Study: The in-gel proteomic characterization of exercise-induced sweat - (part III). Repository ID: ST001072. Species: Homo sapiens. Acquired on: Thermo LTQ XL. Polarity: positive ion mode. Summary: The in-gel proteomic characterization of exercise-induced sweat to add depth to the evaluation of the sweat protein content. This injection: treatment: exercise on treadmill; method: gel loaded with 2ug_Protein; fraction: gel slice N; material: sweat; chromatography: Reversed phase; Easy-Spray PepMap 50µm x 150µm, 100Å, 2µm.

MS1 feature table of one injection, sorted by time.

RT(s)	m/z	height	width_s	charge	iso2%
1395	961.058	9.1e3	80	-	-
1403	548.254	1.4e4	148	-	-
1403	675.353	7.8e3	30	-	-
1403	905.006	7.0e3	73	-	-
1410	885.183	1.4e4	43	-	-
1410	495.951	1.3e4	200	-	-
1410	866.065	1.1e4	58	-	-
1410	863.199	8.6e3	79	-	-
1424	753.423	1.9e4	68	-	-
1424	455.258	1.8e4	83	-	-
1424	700.416	1.5e4	83	-	-
1424	680.088	1.5e4	75	-	-
1431	444.280	1.3e4	90	-	-
1438	431.083	1.4e4	33	-	-
1438	577.124	1.3e4	142	-	-
1444	898.429	1.8e4	40	-	-
1444	599.244	1.7e4	26	-	-
1444	1160.541	1.7e4	32	-	-
1444	751.359	1.2e4	33	-	-
1444	1191.468	1.2e4	26	-	-
1444	828.396	1.1e4	39	-	-
1450	899.527	1.7e4	47	-	-
1450	484.754	1.5e4	25	-	-
1450	640.351	1.5e4	34	-	-
1450	1180.493	1.3e4	55	-	-
1450	596.737	1.2e4	34	-	-
1450	592.247	1.1e4	62	-	-
1450	570.323	9.1e3	27	-	-
1456	722.099	1.0e4	134	-	-
1456	513.081	1.0e4	149	-	-
1456	491.099	8.0e3	108	-	-
1456	446.089	7.4e3	35	-	-
1463	609.338	1.7e4	35	-	-
1463	468.071	1.6e4	90	-	-
1463	540.283	1.4e4	54	-	-
1463	444.024	1.4e4	104	-	-
1463	448.716	1.1e4	83	-	-
1471	870.539	1.7e4	49	-	-
1471	701.418	1.2e4	37	-	-
1471	384.003	1.2e4	140	-	-
1478	561.264	8.9e3	66	-	-
1478	489.053	8.9e3	516	-	-
1478	678.236	8.8e3	51	-	-
1478	489.084	8.8e3	111	-	-
1485	656.253	1.9e4	37	-	-
1485	672.219	1.9e4	44	-	-
1485	530.264	1.3e4	74	-	-
1485	668.144	1.2e4	162	-	-
1485	746.391	1.1e4	51	-	-
1485	432.884	7.9e3	248	-	-
1493	548.612	1.5e4	29	-	-
1493	560.263	9.5e3	66	-	-
1500	511.065	1.2e4	111	-	-
1500	674.256	7.1e3	104	-	-
1500	645.343	5.6e3	66	-	-
1508	557.292	1.5e4	36	-	-
1508	453.030	1.4e4	102	-	-
1508	361.024	1.3e4	264	-	-
1508	372.099	6.2e3	97	-	-
1515	891.448	1.1e4	52	-	-
1522	485.050	6.6e3	36	-	-
1529	626.973	1.2e4	75	-	-
1529	545.041	5.8e3	67	-	-
1529	724.994	5.6e3	60	-	-
1529	400.983	5.5e3	120	-	-
1537	732.375	1.7e4	46	-	-
1537	791.391	1.0e4	46	-	-
1537	905.437	1.0e4	30	-	-
1537	399.997	5.3e3	67	-	-
1544	658.375	1.7e4	38	-	-
1544	638.999	1.0e4	60	-	-
1544	618.996	9.3e3	60	-	-
1544	700.116	7.2e3	59	-	-
1552	656.329	1.3e4	38	2	-
1552	625.965	7.6e3	61	-	-
1552	708.969	5.9e3	52	-	-
1559	572.304	1.4e4	23	-	-
1567	699.399	1.8e4	30	1	-
1567	398.731	1.8e4	23	2	-
1567	982.517	9.2e3	30	-	-
1567	710.367	9.0e3	30	-	-
1567	1129.583	8.0e3	46	-	-
1567	867.492	7.8e3	46	-	-
1567	427.301	7.7e3	111	-	-
1575	370.103	8.8e3	166	-	-
1575	401.238	6.7e3	38	-	-
1575	691.368	6.1e3	46	-	-
1582	416.035	8.8e3	315	-	-
1582	660.354	6.4e3	76	-	-
1590	616.304	6.2e3	54	-	-
1590	383.973	5.2e3	139	-	-
1590	485.051	3.5e3	69	-	-
1597	368.008	1.7e4	211	-	-
1597	718.395	1.2e4	31	-	-
1597	698.335	8.7e3	39	-	-
1597	373.080	6.8e3	198	-	-
1597	370.004	3.6e3	85	-	-
1597	559.122	3.5e3	54	-	-
1605	578.124	5.9e3	162	-	-
1613	601.294	6.6e3	38	-	-
1613	387.052	6.5e3	127	-	-
1613	392.086	4.0e3	158	-	-
1621	645.329	1.0e4	30	-	-
1621	600.333	9.7e3	77	-	-
1621	688.111	5.4e3	46	-	-
1628	594.299	5.5e3	69	-	-
1628	447.115	4.8e3	139	-	-
1636	1037.471	2.0e4	31	-	-
1636	666.130	6.0e3	46	-	-
1643	904.277	1.7e4	31	-	-
1643	409.034	1.7e4	150	-	-
1643	590.223	1.6e4	54	-	-
1643	833.331	1.2e4	23	-	-
1651	779.078	1.6e4	24	3	-
1651	719.265	1.3e4	39	-	-
1651	941.465	1.1e4	24	-	-
1651	559.018	6.7e3	62	-	-
1651	561.017	6.6e3	77	-	-
1651	369.984	5.8e3	131	-	-
1651	393.297	4.0e3	100	-	-
1651	562.083	3.5e3	78	-	-
1651	404.032	3.4e3	62	-	-
1659	922.449	1.4e4	24	-	-
1659	539.036	5.0e3	78	-	-
1659	708.406	4.6e3	40	-	-
1659	738.076	4.6e3	54	-	-
1659	537.038	4.3e3	39	-	-
1659	464.260	3.4e3	31	-	-
1659	424.999	3.3e3	93	-	-
1659	913.106	2.8e3	40	-	-
1667	647.323	1.0e4	47	-	-
1667	618.052	7.1e3	162	-	-
1667	426.013	6.2e3	162	-	-
1667	427.301	5.1e3	47	-	-
1667	351.050	3.9e3	55	-	-
1675	684.122	1.4e4	47	-	-
1675	706.103	8.3e3	63	-	-
1675	624.807	8.1e3	70	-	-
1675	684.342	3.9e3	39	-	-
1682	824.442	1.7e4	31	2	-
1682	822.410	1.6e4	39	-	-
1682	584.064	7.1e3	70	-	-
1682	366.139	5.7e3	47	-	-
1690	811.473	1.4e4	35	-	-
1690	417.032	6.7e3	124	-	-
1690	377.974	3.9e3	63	-	-
1698	412.036	7.0e3	70	-	-
1698	529.059	6.4e3	47	-	-
1718	360.027	1.2e4	480	-	-
1724	1521.693	1.2e4	49	-	-
1724	430.887	9.5e3	439	-	-
1740	387.979	1.4e4	268	-	-
1740	706.105	1.0e4	39	-	-
1747	677.351	1.3e4	31	-	-
1755	493.055	1.3e4	39	-	-
1763	459.291	1.6e4	30	-	-
1763	510.290	1.5e4	23	-	-
1763	435.759	1.2e4	30	-	-
1763	371.956	8.9e3	178	-	-
1763	412.036	6.8e3	46	-	-
1771	544.997	9.4e3	151	-	-
1771	377.974	4.7e3	51	-	-
1778	471.073	1.7e4	66	-	-
1778	782.439	1.2e4	50	-	-
1778	684.104	9.9e3	44	-	-
1778	371.192	7.7e3	51	-	-
1778	451.973	4.5e3	135	-	-
1785	375.992	1.2e4	299	-	-
1785	391.723	1.0e4	43	-	-
1799	460.220	6.5e3	112	-	-
1799	352.238	4.7e3	104	-	-
1806	747.031	1.1e4	45	-	-
1806	725.050	1.1e4	45	-	-
1806	623.011	7.6e3	81	-	-
1806	614.349	5.1e3	35	-	-
1821	706.104	1.5e4	38	-	-
1821	684.122	1.3e4	50	-	-
1821	742.385	9.4e3	46	-	-
1828	609.793	1.8e4	45	-	-
1828	535.285	1.6e4	30	-	-
1828	565.242	1.4e4	30	-	-
1828	637.046	6.9e3	38	-	-
1828	417.032	5.8e3	69	-	-
1843	614.313	4.8e3	31	-	-
1859	446.119	7.9e3	390	-	-
1882	685.349	1.6e4	37	-	-
1890	684.341	1.5e4	30	-	-
1903	788.398	1.4e4	44	-	-
1903	519.137	6.8e3	188	-	-
1911	681.073	1.4e4	62	-	-
1911	416.035	8.0e3	181	-	-
1919	860.893	1.7e4	31	2	-
1919	666.568	1.0e4	61	2	-
1926	688.081	1.5e4	54	-	-
1926	431.084	1.1e4	962	-	-
1926	670.573	6.1e3	68	-	-
1942	522.265	6.7e3	68	-	-
1942	412.711	5.9e3	68	-	-
1950	776.421	1.2e4	69	-	-
1950	391.237	8.9e3	47	-	-
1950	556.344	5.1e3	47	-	-
1950	505.102	4.4e3	75	-	-
1958	674.079	1.3e4	44	-	-
1958	778.392	5.2e3	69	-	-
1965	718.305	4.7e3	36	-	-
1980	687.356	2.0e4	29	2	-
1980	788.401	1.3e4	29	-	-
1980	681.324	7.0e3	36	-	-
1986	446.118	6.5e3	82	-	-
2008	1033.499	1.7e4	36	-	-
2008	577.124	9.8e3	190	-	-
2016	372.150	1.2e4	43	-	-
2023	670.524	1.3e4	53	-	-
2023	451.087	1.1e4	155	-	-
2030	855.896	1.7e4	30	-	-
2030	777.891	1.6e4	30	-	-
2030	818.914	1.4e4	45	-	-
2030	680.318	1.3e4	37	-	-
2030	838.152	6.8e3	54	-	-
2053	795.879	2.0e4	23	-	-
2053	731.302	1.6e4	31	-	-
2053	373.078	6.0e3	95	-	-
2061	822.636	1.3e4	38	-	-
2068	504.106	1.1e4	662	-	-
2068	1035.562	9.5e3	55	-	-
2068	523.031	4.7e3	55	-	-
2076	746.058	1.8e4	48	3	-
2076	447.246	1.3e4	40	-	-
2076	373.097	4.5e3	218	-	-
2085	555.541	5.9e3	32	-	-
2092	1116.538	1.0e4	57	-	-
2092	430.887	9.3e3	645	-	-
2100	383.100	4.0e3	81	-	-
2109	605.804	1.5e4	40	-	-
2109	730.384	3.9e3	194	-	-
2109	555.793	3.3e3	33	-	-
2117	414.242	5.8e3	65	-	-
2117	369.121	5.5e3	152	-	-
2117	665.342	4.8e3	56	-	-
2117	830.137	4.3e3	64	-	-
2125	350.982	9.2e3	64	-	-
2125	716.362	4.8e3	81	-	-
2133	1131.855	1.1e4	32	-	-
2141	734.866	2.0e4	56	2	-
2141	783.849	1.5e4	89	-	-
2141	416.035	9.1e3	751	-	-
2141	447.254	7.0e3	65	-	-
2141	734.370	5.5e3	48	-	-
2149	489.054	8.8e3	414	-	-
2165	824.895	3.4e3	74	-	-
2173	730.885	5.3e3	74	-	-
2182	661.845	1.7e4	49	-	-
2182	1104.855	1.2e4	41	-	-
2182	1130.860	9.4e3	97	3	-
2182	1105.190	5.8e3	66	-	-
2190	656.354	1.9e4	33	-	-
2190	658.955	1.9e4	25	-	-
2190	656.151	1.5e4	33	-	-
2190	655.951	1.4e4	25	-	-
2190	572.807	1.3e4	50	-	-
2190	841.395	1.3e4	33	-	-
2190	1130.527	1.2e4	66	1	-
2190	1132.852	7.1e3	147	-	-
2190	658.755	7.1e3	33	-	-
2190	579.122	2.7e3	114	-	-
2198	978.499	1.5e4	41	-	-
2198	659.156	1.2e4	33	-	-
2198	1080.005	9.4e3	65	-	-
2198	903.432	7.7e3	58	-	-
2198	1151.079	6.2e3	82	2	-
2198	903.683	5.4e3	90	-	-
2198	571.354	5.3e3	98	-	-
2198	372.099	4.6e3	244	-	-
2198	352.238	3.5e3	66	-	-
2207	890.936	8.8e3	49	-	-
2207	772.396	7.4e3	56	-	-
2215	1191.115	1.4e4	32	2	-
2215	694.353	3.9e3	41	-	-
2223	1134.058	1.8e4	40	-	-
2223	663.380	1.2e4	40	-	-
2223	375.234	6.3e3	40	-	-
2223	912.486	3.0e3	89	-	-
2238	475.002	4.1e3	65	-	-
2238	358.065	2.8e3	81	-	-
2246	432.000	8.7e3	57	-	-
2246	425.983	7.4e3	57	-	-
2246	370.026	3.8e3	49	-	-
2255	999.489	1.7e4	41	-	-
2255	1000.533	1.4e4	33	2	-
2255	749.890	1.1e4	41	2	-
2255	390.033	2.9e3	49	-	-
2263	984.117	1.6e4	25	-	-
2263	984.451	1.0e4	33	-	-
2263	1050.953	6.4e3	41	-	-
2263	606.296	3.2e3	65	-	-
2271	1143.586	1.5e4	41	-	-
2271	659.354	1.2e4	41	-	-
2271	961.659	1.1e4	74	-	-
2271	1109.536	1.0e4	33	-	-
2271	708.869	9.9e3	33	-	-
2288	1126.848	1.6e4	49	3	-
2288	961.858	1.5e4	40	-	-
2288	961.258	1.1e4	57	-	-
2288	921.476	4.4e3	41	-	-
2288	677.158	3.5e3	40	-	-
2296	770.034	1.8e4	24	-	-
2296	770.368	1.2e4	33	3	-
2296	480.218	5.6e3	82	-	-
2296	447.115	5.2e3	301	-	-
2303	1025.976	1.2e4	41	2	-
2303	1133.175	8.5e3	66	3	-
2303	990.456	7.4e3	74	2	-
2303	432.884	6.8e3	1111	-	-
2303	957.404	6.1e3	41	-	-
2303	882.421	5.4e3	122	2	-
2303	838.086	5.4e3	41	-	-
2303	1075.511	4.4e3	49	2	-
2312	1018.430	1.4e4	50	-	-
2312	835.438	1.1e4	33	-	-
2312	1132.188	1.1e4	147	-	-
2312	1016.537	9.8e3	25	-	-
2312	835.187	9.7e3	41	-	-
2312	824.444	9.5e3	66	-	-
2312	798.374	6.4e3	33	-	-
2320	893.463	1.6e4	33	1	-
2320	852.377	1.4e4	42	-	-
2320	964.464	1.1e4	58	-	-
2320	948.399	9.9e3	58	-	-
2320	684.342	9.5e3	25	-	-
2329	964.263	1.2e4	42	-	-
2329	1133.783	9.5e3	41	-	-
2329	1123.849	7.4e3	98	-	-
2329	1125.191	7.2e3	57	-	-
2337	964.663	8.4e3	42	-	-
2337	1110.530	3.1e3	33	-	-
2345	798.353	1.9e4	25	-	-
2345	443.212	1.5e4	25	-	-
2345	1091.845	3.2e3	65	-	-
2353	951.404	1.0e4	106	3	-
2353	593.157	3.1e3	57	-	-
2361	1001.534	1.6e4	49	2	-
2369	1113.923	1.6e4	24	-	-
2369	605.303	9.2e3	81	-	-
2369	1307.673	8.1e3	90	1	-
2369	1137.534	6.3e3	146	-	-
2369	417.032	5.8e3	466	-	-
2369	758.414	4.4e3	98	-	-
2369	658.389	3.8e3	57	-	-
2377	1119.514	1.3e4	40	3	-
2377	360.027	1.2e4	1577	-	-
2377	505.102	6.7e3	186	-	-
2377	579.120	6.6e3	48	-	-
2377	573.310	5.3e3	57	-	-
2385	836.939	1.3e4	57	-	-
2385	951.070	1.1e4	130	-	-
2385	563.071	3.4e3	56	-	-
2394	840.440	1.7e4	32	-	-
2394	840.692	8.0e3	40	-	-
2394	907.711	7.1e3	56	3	-
2402	952.723	1.6e4	170	-	-
2402	1165.040	1.4e4	57	-	-
2402	954.059	5.3e3	56	-	-
2410	837.675	1.8e4	40	-	-
2418	894.461	7.5e3	48	-	-
2418	656.551	4.5e3	72	-	-
2425	1106.038	9.7e3	48	-	-
2433	895.455	1.9e4	24	-	-
2433	1122.516	1.8e4	48	1	-
2433	878.914	1.3e4	57	-	-
2433	1002.538	1.3e4	48	-	-
2433	490.055	3.2e3	81	-	-
2433	358.065	2.7e3	113	-	-
2442	933.450	1.3e4	24	2	-
2442	879.416	6.7e3	49	-	-
2442	434.881	2.4e3	81	-	-
2450	831.435	1.8e4	73	-	-
2450	1008.543	1.8e4	48	2	-
2450	1113.919	1.6e4	56	-	-
2450	1114.254	1.4e4	73	-	-
2450	1001.533	1.1e4	24	-	-
2450	1114.589	9.5e3	57	-	-
2450	715.445	8.4e3	24	-	-
2450	828.181	6.3e3	41	-	-
2450	578.125	4.7e3	547	-	-
2450	1126.526	3.4e3	56	-	-
2474	1026.477	9.5e3	65	-	-
2482	1121.508	1.9e4	48	3	-
2482	1078.509	9.5e3	56	-	-
2482	939.495	6.4e3	82	-	-
2491	1119.856	1.3e4	48	3	-
2491	953.058	1.3e4	65	3	-
2491	940.162	5.7e3	49	-	-
2491	964.864	4.6e3	98	-	-
2499	393.297	8.7e3	519	-	-
2499	840.441	5.4e3	73	-	-
2499	737.705	4.7e3	178	-	-
2499	593.156	2.7e3	147	-	-
2506	888.463	1.4e4	40	-	-
2506	475.002	4.0e3	114	-	-
2506	678.355	3.1e3	114	-	-
